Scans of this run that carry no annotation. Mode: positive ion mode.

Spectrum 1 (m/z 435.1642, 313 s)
107.0859 (6.7) | 109.0650 (9.3) | 157.1017 (6.5) | 189.0915 (7.4) | 199.1116 (6.5)
215.1069 (6.2) | 223.1124 (7.0) | 227.1074 (6.8) | 241.1230 (7.1) | 257.1182 (6.3)
265.1229 (10.0) | 267.1382 (6.6) | 283.1334 (7.4) | 297.1498 (6.4) | 311.1288 (8.6)
325.1442 (11.9) | 329.1389 (8.5) | 339.1232 (6.0) | 343.1548 (8.4) | 353.1427 (7.4)
353.1761 (7.2) | 371.1481 (16.4) | 375.1447 (6.1) | 389.1582 (8.8) | 399.1393 (12.1)
399.1900 (7.3) | 417.1532 (20.6) | 435.1687 (100.0)

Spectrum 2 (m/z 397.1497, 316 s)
157.1011 (32.8) | 161.0963 (32.7) | 173.0964 (34.6) | 187.1119 (34.3) | 199.1116 (33.5)
215.1068 (37.4) | 217.1219 (34.3) | 227.1073 (40.1) | 229.1225 (41.4) | 241.1224 (36.6)
245.1171 (33.9) | 269.1172 (33.1) | 273.1123 (53.4) | 287.1281 (53.7) | 301.1075 (34.9)
305.1384 (41.8) | 315.1232 (56.7) | 315.1595 (54.9) | 319.1179 (36.0) | 333.1332 (73.4)
333.1703 (37.8) | 343.1550 (36.0) | 351.1420 (46.5) | 361.1278 (43.8) | 361.1662 (50.9)
379.1335 (58.4) | 379.1815 (46.2) | 397.1443 (100.0)

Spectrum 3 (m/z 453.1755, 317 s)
109.0650 (23.6) | 135.0803 (20.3) | 147.0807 (25.2) | 173.0963 (19.0) | 187.0758 (18.8)
199.1110 (20.4) | 227.1081 (20.6) | 229.0859 (18.5) | 241.1228 (17.5) | 257.1166 (17.5)
265.1229 (17.7) | 269.1179 (22.5) | 283.1331 (24.6) | 311.1282 (19.6) | 315.1232 (19.0)
325.1435 (27.0) | 329.1392 (23.0) | 343.1543 (28.1) | 357.1333 (19.2) | 371.1472 (25.6)
375.1443 (19.2) | 389.1579 (23.6) | 399.1388 (21.1) | 407.1738 (20.0) | 417.1520 (32.3)
418.1565 (18.4) | 435.1607 (34.5) | 453.1806 (100.0)

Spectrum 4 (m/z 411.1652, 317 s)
109.0650 (34.9) | 157.1018 (34.4) | 173.0957 (37.9) | 189.0911 (37.1) | 199.1117 (40.7)
227.1071 (39.1) | 229.1225 (44.2) | 231.1023 (41.5) | 241.1230 (44.6) | 245.1171 (45.5)
255.1384 (36.9) | 259.1329 (33.3) | 269.1175 (39.0) | 273.1127 (34.3) | 283.1335 (42.1)
287.1282 (78.3) | 301.1436 (48.1) | 305.1385 (36.0) | 315.1235 (58.5) | 329.1385 (79.2)
333.1340 (43.7) | 347.1499 (90.0) | 357.1330 (34.8) | 365.1612 (39.0) | 375.1445 (92.7)
376.1421 (35.9) | 393.1539 (84.3) | 411.1685 (100.0)

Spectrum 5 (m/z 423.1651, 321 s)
83.0493 (14.8) | 145.1014 (13.7) | 157.1013 (15.6) | 173.0959 (13.8) | 183.1175 (13.1)
199.1116 (14.5) | 215.1068 (13.6) | 225.1278 (15.9) | 229.1224 (14.3) | 239.1075 (13.8)
253.1228 (17.4) | 255.1383 (13.5) | 267.1383 (14.0) | 269.1534 (13.1) | 271.1331 (22.1)
299.1282 (24.6) | 313.1442 (19.2) | 327.1232 (15.5) | 331.1554 (13.2) | 341.1386 (25.5)
341.1757 (17.5) | 345.1342 (14.2) | 359.1501 (31.4) | 377.1606 (18.4) | 387.1406 (24.0)
387.1879 (18.0) | 405.1510 (34.8) | 423.1686 (100.0)

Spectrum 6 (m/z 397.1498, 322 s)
173.0964 (23.9) | 185.0963 (23.2) | 187.1115 (23.2) | 199.1120 (23.8) | 215.1074 (25.6)
227.1075 (26.5) | 229.1236 (25.0) | 231.1020 (27.0) | 241.1228 (28.0) | 245.1170 (24.7)
259.1333 (28.6) | 273.1128 (38.2) | 273.1487 (27.3) | 287.1285 (27.8) | 287.1649 (30.3)
305.1389 (24.4) | 315.1227 (30.8) | 315.1596 (48.8) | 319.1175 (26.9) | 333.1338 (46.7)
333.1709 (31.7) | 343.1546 (24.9) | 351.1443 (30.2) | 361.1251 (33.3) | 361.1676 (37.2)
379.1321 (43.0) | 379.1759 (35.4) | 397.1451 (100.0)

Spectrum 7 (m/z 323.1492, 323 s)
119.0856 (24.7) | 145.1013 (32.5) | 157.1012 (30.2) | 159.1169 (28.1) | 161.0962 (28.0)
171.1170 (35.1) | 173.0965 (26.2) | 175.1119 (26.6) | 185.0960 (25.7) | 187.1120 (24.6)
189.0912 (29.9) | 189.1275 (24.7) | 199.1122 (29.1) | 203.1068 (37.1) | 213.1274 (31.4)
217.1226 (47.9) | 231.1019 (25.5) | 231.1380 (46.9) | 241.1224 (29.2) | 245.1172 (38.0)
259.1333 (65.2) | 277.1078 (25.2) | 277.1443 (56.4) | 287.1286 (43.1) | 305.1020 (26.8)
305.1395 (83.6) | 305.1757 (27.4) | 323.1518 (100.0)

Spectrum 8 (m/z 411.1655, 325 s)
119.0855 (34.0) | 157.1015 (34.4) | 171.1168 (36.2) | 177.0909 (36.1) | 189.0913 (35.2)
199.1115 (36.1) | 203.1061 (34.2) | 215.1075 (35.5) | 227.1072 (45.0) | 241.1228 (46.7)
255.1390 (36.4) | 269.1177 (47.3) | 273.1132 (33.9) | 273.1480 (35.6) | 283.1331 (45.7)
287.1288 (59.4) | 301.1439 (58.6) | 315.1232 (47.6) | 329.1387 (72.9) | 333.1345 (46.2)
347.1495 (84.7) | 349.2488 (42.4) | 351.1442 (34.7) | 365.1612 (35.6) | 375.1423 (69.4)
376.1440 (33.9) | 393.1544 (61.6) | 411.1681 (100.0)

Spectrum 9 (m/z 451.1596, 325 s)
93.0695 (9.9) | 119.0850 (9.6) | 123.0806 (10.5) | 173.0951 (9.7) | 215.1053 (9.5)
227.1075 (10.9) | 241.1210 (9.4) | 253.1205 (9.4) | 255.1358 (10.8) | 267.1385 (11.1)
295.1310 (9.3) | 299.1259 (9.4) | 309.1463 (10.5) | 313.1410 (10.8) | 327.1568 (12.2)
341.1357 (13.1) | 369.1301 (11.1) | 369.1685 (16.7) | 387.1374 (15.0) | 387.1784 (11.4)
397.1629 (9.4) | 405.1471 (11.0) | 415.1274 (13.1) | 415.1833 (10.5) | 419.1326 (10.4)
433.1387 (21.8) | 433.1909 (9.7) | 451.1542 (100.0)

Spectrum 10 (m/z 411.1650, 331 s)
123.0804 (39.1) | 157.1007 (40.7) | 187.1114 (38.5) | 199.1120 (36.8) | 215.1071 (36.3)
217.1221 (39.2) | 227.1072 (38.6) | 229.1227 (36.9) | 241.1228 (47.9) | 245.1174 (40.6)
255.1384 (44.9) | 259.1327 (37.9) | 269.1178 (52.6) | 283.1333 (41.4) | 287.1282 (63.8)
301.1437 (54.5) | 315.1229 (41.6) | 329.1388 (55.5) | 333.1342 (52.4) | 347.1492 (81.0)
351.1439 (37.3) | 357.1322 (38.9) | 365.1607 (43.7) | 375.1415 (62.5) | 376.1408 (48.1)
393.1519 (70.9) | 394.1511 (39.5) | 411.1678 (100.0)

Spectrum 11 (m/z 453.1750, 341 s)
95.0491 (25.9) | 109.0648 (25.8) | 114.0913 (24.0) | 119.0856 (26.1) | 123.0804 (27.5)
133.1012 (23.9) | 135.0805 (29.9) | 157.1014 (21.1) | 161.0961 (21.6) | 185.0963 (21.6)
189.0910 (22.3) | 215.1069 (21.6) | 241.1228 (21.7) | 255.1384 (21.5) | 283.1331 (22.6)
311.1276 (29.2) | 325.1430 (21.1) | 329.1390 (27.4) | 343.1552 (32.1) | 371.1462 (31.5)
371.1862 (23.1) | 375.1447 (24.5) | 389.1591 (30.3) | 407.1705 (25.1) | 417.1461 (33.0)
435.1596 (33.3) | 435.2094 (21.2) | 453.1692 (100.0)

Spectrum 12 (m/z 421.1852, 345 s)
119.0853 (15.5) | 171.1168 (15.3) | 173.0965 (15.1) | 215.1065 (16.2) | 227.1064 (15.8)
241.1236 (17.2) | 269.1171 (17.1) | 269.1502 (17.6) | 279.1382 (16.0) | 283.1331 (16.0)
297.1120 (16.0) | 297.1490 (22.5) | 311.1279 (18.7) | 311.1642 (25.4) | 315.1234 (16.7)
325.1436 (17.2) | 329.1412 (15.8) | 339.1597 (32.2) | 343.1545 (18.7) | 357.1327 (19.8)
357.1702 (37.0) | 367.1573 (15.5) | 375.1368 (15.5) | 375.1844 (19.3) | 385.1650 (28.7)
403.1365 (28.5) | 403.1806 (47.7) | 421.1889 (100.0)

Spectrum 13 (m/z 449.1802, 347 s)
105.0699 (8.4) | 107.0857 (10.4) | 119.0857 (11.4) | 121.0649 (8.5) | 121.1013 (7.8)
135.0802 (7.8) | 157.1015 (10.4) | 159.1168 (7.7) | 161.0962 (9.4) | 173.0965 (7.7)
195.1168 (9.1) | 211.1120 (9.1) | 237.1278 (7.9) | 253.1225 (8.3) | 271.1337 (8.3)
279.1378 (11.5) | 283.1329 (8.1) | 307.1324 (8.7) | 325.1449 (7.8) | 339.1601 (9.7)
343.1534 (9.1) | 367.1527 (10.7) | 371.1492 (9.8) | 385.1633 (19.3) | 413.1555 (14.1)
417.1561 (8.9) | 431.1704 (24.6) | 449.1868 (100.0)

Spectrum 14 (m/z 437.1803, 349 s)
83.0493 (36.9) | 109.0650 (46.0) | 133.1010 (36.2) | 157.1009 (38.0) | 171.1162 (40.3)
183.1169 (40.6) | 187.1117 (40.4) | 215.1065 (39.5) | 229.1226 (35.4) | 241.1228 (36.4)
255.1376 (35.0) | 267.1382 (47.0) | 271.1331 (42.7) | 285.1488 (39.1) | 295.1331 (51.1)
309.1490 (40.5) | 313.1437 (74.4) | 327.1599 (68.7) | 331.1542 (39.9) | 341.1382 (42.8)
355.1530 (74.5) | 355.1911 (35.0) | 359.1497 (50.4) | 373.1656 (80.8) | 383.1484 (35.9)
391.1788 (37.8) | 401.1583 (71.6) | 419.1711 (100.0)

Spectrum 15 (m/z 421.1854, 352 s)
107.0857 (14.9) | 119.0855 (18.4) | 171.1171 (14.7) | 173.0961 (16.9) | 199.1123 (14.5)
211.1125 (14.6) | 215.1073 (14.8) | 227.1073 (15.1) | 241.1220 (18.1) | 255.1374 (18.3)
269.1536 (17.0) | 283.1335 (19.4) | 293.1535 (15.3) | 297.1126 (18.2) | 297.1487 (25.2)
311.1646 (21.1) | 315.1596 (18.6) | 329.1750 (24.3) | 339.1596 (30.0) | 343.1549 (18.7)
357.1328 (16.3) | 357.1700 (38.8) | 375.1383 (22.6) | 375.1858 (19.2) | 385.1662 (34.7)
403.1359 (21.8) | 403.1808 (44.0) | 421.1890 (100.0)

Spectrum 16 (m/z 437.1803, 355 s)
93.0700 (36.3) | 95.0494 (35.9) | 107.0856 (37.0) | 109.0647 (36.5) | 119.0855 (36.3)
121.1010 (36.4) | 123.0805 (36.6) | 133.1013 (36.2) | 159.1167 (38.9) | 161.0958 (39.3)
183.1170 (35.2) | 211.1120 (37.7) | 215.1068 (37.9) | 225.1280 (42.7) | 253.1242 (39.2)
271.1324 (38.8) | 285.1491 (38.0) | 295.1329 (37.3) | 313.1436 (46.7) | 327.1597 (54.4)
341.1390 (44.1) | 355.1537 (64.5) | 359.1501 (36.1) | 373.1642 (65.4) | 391.1763 (44.0)
401.1539 (48.4) | 401.1977 (37.1) | 419.1711 (100.0)

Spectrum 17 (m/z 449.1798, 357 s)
107.0856 (10.0) | 119.0857 (9.2) | 133.1011 (8.8) | 135.0805 (10.1) | 157.1013 (10.4)
171.1170 (10.5) | 185.0965 (8.2) | 187.1118 (9.5) | 199.1120 (9.1) | 225.1279 (8.6)
237.1273 (8.1) | 241.1223 (8.9) | 255.1376 (9.2) | 269.1176 (8.1) | 283.1340 (8.4)
297.1490 (8.9) | 325.1434 (12.3) | 339.1603 (8.9) | 343.1539 (8.8) | 353.1388 (9.1)
357.1703 (8.5) | 367.1900 (10.4) | 385.1608 (11.0) | 403.1764 (12.2) | 413.1591 (9.8)
413.1985 (8.4) | 431.1660 (22.5) | 449.1856 (100.0)

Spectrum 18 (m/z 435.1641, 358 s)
105.0696 (6.1) | 107.0851 (6.2) | 119.0856 (7.2) | 145.1008 (6.8) | 171.1167 (7.5)
173.0956 (6.9) | 195.1161 (8.0) | 197.1315 (6.2) | 227.1052 (6.5) | 255.1367 (6.5)
283.1314 (9.3) | 297.1467 (6.8) | 311.1626 (8.6) | 325.1410 (6.1) | 325.1789 (6.8)
339.1579 (6.3) | 353.1729 (10.5) | 357.1316 (6.1) | 357.1706 (7.8) | 371.1435 (10.4)
371.1897 (9.7) | 373.1615 (6.7) | 389.1554 (7.6) | 399.1803 (6.9) | 403.1355 (8.2)
417.1446 (17.1) | 417.1922 (11.2) | 435.1603 (100.0)

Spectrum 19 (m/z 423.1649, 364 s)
83.0494 (12.9) | 107.0854 (12.7) | 109.0647 (13.5) | 119.0856 (12.0) | 173.0963 (12.4)
199.1122 (12.2) | 213.1271 (12.7) | 215.1066 (13.6) | 229.1230 (13.5) | 257.1173 (12.9)
267.1393 (13.0) | 285.1482 (13.8) | 299.1269 (12.6) | 299.1636 (13.0) | 313.1429 (11.8)
317.1378 (12.3) | 331.1533 (14.0) | 341.1395 (19.2) | 341.1678 (15.9) | 345.1321 (15.0)
359.1470 (24.0) | 359.1873 (17.7) | 377.1574 (17.2) | 387.1384 (14.7) | 387.1845 (16.7)
405.1443 (20.8) | 405.1905 (19.0) | 423.1608 (100.0)

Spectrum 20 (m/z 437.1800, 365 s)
107.0857 (13.4) | 109.0648 (13.7) | 119.0857 (12.7) | 123.0805 (14.9) | 133.1009 (14.6)
145.1013 (12.8) | 163.0759 (14.4) | 199.1114 (14.2) | 209.1332 (12.9) | 227.1072 (13.0)
229.1228 (12.6) | 255.1391 (14.0) | 271.1320 (12.7) | 285.1484 (15.8) | 295.1327 (13.1)
313.1436 (19.2) | 327.1591 (20.7) | 331.1546 (12.5) | 341.1380 (14.8) | 355.1536 (22.8)
355.1913 (13.4) | 359.1488 (16.3) | 373.1631 (23.8) | 391.1752 (16.5) | 401.1542 (18.9)
405.1558 (13.4) | 419.1659 (31.7) | 437.1858 (100.0)

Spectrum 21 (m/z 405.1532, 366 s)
107.0855 (6.7) | 135.0805 (5.9) | 171.1176 (6.6) | 173.0959 (7.4) | 183.1169 (6.5)
197.1324 (6.9) | 211.1117 (5.7) | 229.1225 (5.6) | 239.1433 (5.9) | 253.1228 (6.8)
267.1382 (6.0) | 281.1176 (6.2) | 281.1536 (9.4) | 295.1333 (6.3) | 295.1693 (7.2)
299.1281 (6.9) | 299.1642 (5.6) | 313.1441 (8.4) | 323.1642 (9.2) | 327.1592 (7.1)
341.1380 (7.9) | 341.1755 (14.5) | 359.1458 (9.2) | 359.1873 (9.2) | 369.1698 (10.2)
387.1362 (12.4) | 387.1844 (17.0) | 405.1521 (100.0)

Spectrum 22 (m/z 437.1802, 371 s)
95.0494 (11.3) | 107.0856 (17.4) | 109.0649 (13.6) | 119.0856 (15.0) | 145.1012 (11.5)
157.1010 (13.9) | 159.0800 (13.2) | 159.1171 (11.3) | 161.0960 (11.8) | 173.0959 (12.6)
183.1172 (12.0) | 187.1114 (13.5) | 241.1233 (12.7) | 253.1228 (12.0) | 269.1537 (15.2)
285.1486 (11.7) | 313.1443 (13.9) | 327.1599 (18.2) | 331.1541 (11.7) | 341.1395 (14.2)
355.1551 (14.9) | 359.1498 (12.4) | 373.1639 (21.4) | 391.1733 (14.9) | 401.1535 (16.7)
419.1666 (24.5) | 419.2112 (11.2) | 437.1836 (100.0)

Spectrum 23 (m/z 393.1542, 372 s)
109.0647 (10.6) | 119.0857 (11.1) | 157.1011 (10.4) | 171.1167 (11.2) | 195.1172 (10.2)
213.1274 (11.6) | 215.1068 (10.2) | 227.1074 (12.7) | 241.1223 (15.6) | 255.1386 (13.4)
269.1169 (15.5) | 283.1332 (16.2) | 283.1695 (12.9) | 287.1286 (12.3) | 301.1435 (17.9)
311.1279 (11.6) | 311.1642 (14.5) | 315.1230 (12.0) | 315.1600 (11.5) | 329.1382 (16.1)
329.1750 (20.2) | 347.1505 (13.2) | 347.1803 (13.3) | 357.1323 (10.3) | 357.1701 (22.1)
375.1428 (22.7) | 375.1809 (26.5) | 393.1521 (100.0)

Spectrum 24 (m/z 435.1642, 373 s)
107.0858 (49.3) | 133.1012 (42.6) | 157.1015 (46.5) | 173.0962 (44.2) | 199.1121 (42.8)
209.1323 (46.1) | 211.1120 (44.7) | 227.1073 (51.0) | 269.1537 (44.4) | 279.1389 (43.7)
283.1329 (61.6) | 311.1275 (48.4) | 311.1641 (49.6) | 325.1421 (43.7) | 325.1800 (49.3)
329.1743 (44.3) | 335.1627 (42.8) | 339.1600 (50.7) | 353.1774 (67.2) | 357.1682 (43.7)
371.1428 (50.8) | 371.1882 (78.0) | 375.1403 (46.2) | 389.1531 (52.2) | 389.2019 (47.5)
399.1817 (74.4) | 417.1507 (68.9) | 417.2003 (100.0)

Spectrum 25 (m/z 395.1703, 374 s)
157.1013 (21.8) | 159.1169 (22.2) | 171.1167 (24.5) | 187.1113 (19.8) | 211.1122 (20.7)
213.1275 (22.8) | 215.1071 (22.0) | 229.1227 (28.1) | 239.1436 (20.9) | 243.1382 (30.9)
257.1177 (20.9) | 257.1536 (23.6) | 267.1393 (20.9) | 271.1333 (28.3) | 285.1488 (37.0)
289.1436 (24.9) | 297.1851 (24.2) | 299.1283 (26.0) | 303.1600 (20.9) | 313.1434 (42.9)
317.1386 (40.7) | 331.1541 (58.0) | 331.1913 (20.4) | 349.1643 (34.0) | 359.1488 (45.5)
359.1875 (22.4) | 377.1602 (59.5) | 395.1729 (100.0)

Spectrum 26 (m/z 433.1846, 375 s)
119.0855 (43.5) | 135.0804 (33.2) | 143.0858 (35.8) | 145.1016 (35.6) | 157.1015 (41.5)
159.0807 (33.9) | 159.1169 (35.3) | 171.1174 (33.8) | 173.0966 (39.7) | 185.0960 (48.7)
197.1330 (42.5) | 199.1118 (37.1) | 221.1323 (33.8) | 227.1069 (33.1) | 295.1326 (36.3)
295.1691 (35.7) | 313.1437 (33.6) | 323.1647 (52.0) | 327.1598 (44.7) | 341.1751 (45.1)
351.1585 (53.6) | 355.1552 (41.3) | 369.1685 (59.2) | 369.2072 (35.7) | 387.1824 (45.1)
397.1626 (51.7) | 401.1617 (41.8) | 415.1751 (100.0)

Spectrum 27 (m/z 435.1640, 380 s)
95.0855 (38.3) | 107.0856 (49.3) | 109.0650 (40.5) | 119.0857 (42.6) | 145.1013 (40.0)
149.0962 (36.4) | 171.1169 (39.2) | 173.0963 (42.7) | 197.1327 (42.1) | 199.1117 (37.9)
213.1274 (38.4) | 269.1537 (36.7) | 283.1333 (37.1) | 297.1493 (39.8) | 311.1645 (40.4)
315.1594 (38.4) | 325.1798 (40.8) | 339.1598 (51.2) | 343.1549 (46.1) | 353.1750 (85.4)
357.1703 (37.6) | 371.1481 (40.1) | 371.1863 (90.5) | 389.1584 (37.8) | 389.1965 (42.2)
399.1839 (74.8) | 417.1506 (55.4) | 417.1984 (100.0)

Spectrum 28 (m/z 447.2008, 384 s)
83.0493 (11.5) | 107.0857 (15.3) | 109.0648 (10.7) | 119.0857 (11.3) | 121.1015 (12.5)
135.0805 (12.1) | 145.1015 (15.1) | 151.0759 (11.5) | 161.0965 (12.2) | 173.0961 (14.0)
195.1171 (11.3) | 211.1129 (10.8) | 263.1439 (11.8) | 267.1378 (10.4) | 295.1327 (10.6)
309.1473 (12.6) | 323.1647 (11.3) | 337.1805 (14.6) | 341.1759 (10.9) | 365.1753 (14.5)
383.1857 (15.3) | 385.1626 (10.4) | 401.1574 (11.2) | 411.1793 (11.2) | 415.1375 (12.3)
429.1482 (11.5) | 429.1945 (21.0) | 447.2057 (100.0)

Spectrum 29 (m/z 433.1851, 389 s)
105.0699 (39.3) | 107.0856 (40.2) | 109.0649 (34.3) | 119.0855 (33.6) | 121.1015 (31.0)
133.1012 (35.9) | 135.0806 (41.9) | 145.1012 (34.8) | 147.0806 (30.4) | 157.1013 (35.7)
159.0805 (34.6) | 175.1117 (33.4) | 227.1070 (35.0) | 253.1223 (33.2) | 267.1383 (36.0)
281.1528 (39.2) | 295.1331 (35.2) | 309.1500 (36.8) | 323.1641 (42.1) | 327.1593 (30.5)
341.1761 (41.6) | 351.1604 (35.9) | 355.1538 (44.2) | 369.1682 (63.5) | 387.1784 (31.0)
397.1602 (50.9) | 401.1590 (35.3) | 415.1746 (100.0)

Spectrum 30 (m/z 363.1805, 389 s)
107.0858 (26.0) | 157.1016 (38.0) | 171.1171 (35.1) | 183.1172 (28.1) | 185.0965 (24.9)
197.1326 (35.0) | 211.1489 (25.5) | 213.1279 (25.2) | 215.1073 (29.2) | 225.1275 (29.5)
229.1227 (30.2) | 239.1431 (32.3) | 243.1387 (29.5) | 253.1585 (37.2) | 257.1538 (37.3)
271.1338 (32.0) | 271.1679 (32.7) | 281.1539 (39.9) | 285.1491 (38.3) | 299.1284 (29.8)
299.1645 (80.9) | 303.1595 (27.7) | 303.8982 (43.9) | 317.1385 (43.1) | 317.1755 (66.8)
327.1596 (56.6) | 345.1325 (43.1) | 345.1701 (100.0)

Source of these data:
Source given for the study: environmental samples
Instrument: Q Exactive
Preparation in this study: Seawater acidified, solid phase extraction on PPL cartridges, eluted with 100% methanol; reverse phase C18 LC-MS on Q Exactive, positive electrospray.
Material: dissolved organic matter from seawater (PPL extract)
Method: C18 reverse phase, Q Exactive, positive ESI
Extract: solid phase extraction (PPL), methanol
Study: Lab ETNP 2017 and 2018
Tags: DOM, marine metabolomes
